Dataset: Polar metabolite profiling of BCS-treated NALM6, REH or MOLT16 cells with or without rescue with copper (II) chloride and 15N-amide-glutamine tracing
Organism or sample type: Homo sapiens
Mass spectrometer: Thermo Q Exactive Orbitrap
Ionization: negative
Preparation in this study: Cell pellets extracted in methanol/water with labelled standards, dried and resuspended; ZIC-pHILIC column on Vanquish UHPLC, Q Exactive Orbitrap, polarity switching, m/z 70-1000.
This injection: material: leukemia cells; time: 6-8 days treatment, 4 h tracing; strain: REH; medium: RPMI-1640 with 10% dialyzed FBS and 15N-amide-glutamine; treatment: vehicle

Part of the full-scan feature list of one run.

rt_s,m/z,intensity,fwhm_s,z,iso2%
232,490.883,6.8e5,7,-,-
232,200.014,6.8e5,10,-,-
232,231.955,6.5e5,17,-,-
232,139.031,5.9e5,7,-,-
232,243.991,5.3e5,6,-,-
232,258.020,5.1e5,4,-,-
235,307.004,1.1e6,9,-,-
235,128.966,1.5e6,41,-,-
235,168.014,1.1e6,7,-,-
235,233.977,9.8e5,12,-,-
236,416.948,9.8e5,13,-,-
236,641.945,8.2e5,7,-,-
236,258.999,1.5e6,7,-,-
236,366.970,4.6e5,6,-,-
238,258.025,1.5e6,5,-,-
238,351.012,1.3e6,13,-,-
238,257.943,8.0e5,8,-,-
239,261.974,1.5e6,10,-,-
239,286.972,8.4e5,9,-,-
239,395.023,7.2e5,9,-,-
241,395.941,1.1e6,10,-,-
241,302.967,6.1e5,16,-,-
241,87.885,1.9e6,6,-,-
241,259.971,1.9e6,8,-,-
241,198.987,1.1e6,7,-,-
241,230.976,9.6e5,9,-,-
241,383.951,7.8e5,6,-,-
241,336.020,7.7e5,11,-,-
242,364.992,1.5e6,5,-,-
242,274.001,1.4e6,10,-,-
242,394.924,1.3e6,10,-,-
242,618.956,7.7e5,6,-,-
242,189.980,1.6e6,12,-,-
242,109.985,6.9e5,6,-,-
244,94.996,2.6e6,17,-,-
244,257.956,1.7e6,9,-,-
244,247.978,1.2e6,5,-,-
244,258.030,1.1e6,13,-,-
244,217.983,9.9e5,6,-,-
244,178.989,9.5e5,6,-,-
245,153.990,2.5e6,30,-,-
245,205.975,2.5e6,13,-,-
245,625.951,1.8e6,7,-,-
245,245.972,1.6e6,9,-,-
245,184.024,1.4e6,15,-,-
245,258.020,1.4e6,7,-,-
245,198.015,1.3e6,7,-,-
245,139.031,9.7e5,12,-,-
245,234.977,7.9e5,9,-,-
247,258.088,2.6e6,12,-,-
247,123.017,1.9e6,26,-,-
247,206.991,1.8e6,13,-,-
247,258.012,1.5e6,3,-,-
248,261.991,1.1e6,10,-,-
248,134.049,1.6e6,7,-,-
248,416.948,1.3e6,7,-,-
248,243.991,1.3e6,6,-,-
248,310.978,9.0e5,9,-,-
250,395.180,2.1e6,7,-,-
250,154.997,1.9e6,14,-,-
250,259.967,1.2e6,4,-,-
250,138.944,1.2e6,19,-,-
250,230.996,1.1e6,4,-,-
250,197.007,8.9e5,12,-,-
250,306.844,8.5e5,17,-,-
251,395.168,1.6e6,6,-,-
251,307.001,1.1e6,6,-,-
251,395.016,9.4e5,10,-,-
251,261.226,6.3e5,25,-,-
251,303.007,6.1e5,6,-,-
251,258.024,1.4e6,6,-,-
252,364.991,1.0e6,5,-,-
252,307.129,7.4e5,4,-,-
254,255.241,3.7e5,6,-,-
254,229.017,2.7e6,6,-,-
254,258.008,2.0e6,12,-,-
254,173.008,1.8e6,19,-,-
254,257.936,1.5e6,12,-,-
254,229.975,1.4e6,6,-,-
254,394.879,7.0e5,8,-,-
255,138.993,2.7e6,9,-,-
255,150.003,1.2e6,10,-,-
255,259.960,9.6e5,3,-,-
255,243.991,8.7e5,7,-,-
257,138.970,2.1e6,17,-,-
257,218.991,1.9e6,16,-,-
257,353.975,1.8e6,8,-,-
257,245.972,1.7e6,11,-,-
257,258.029,1.5e6,12,-,-
258,246.970,4.7e5,6,-,-
258,182.011,2.1e6,13,-,-
258,184.024,1.9e6,12,-,-
258,147.016,1.7e6,10,-,-
258,202.015,1.5e6,6,-,-
258,302.015,9.5e5,17,-,-
258,275.014,9.1e5,6,-,-
263,229.017,2.6e6,5,-,-
263,173.008,2.2e6,9,-,-
263,259.964,1.7e6,12,-,-
263,416.948,9.5e5,6,-,-
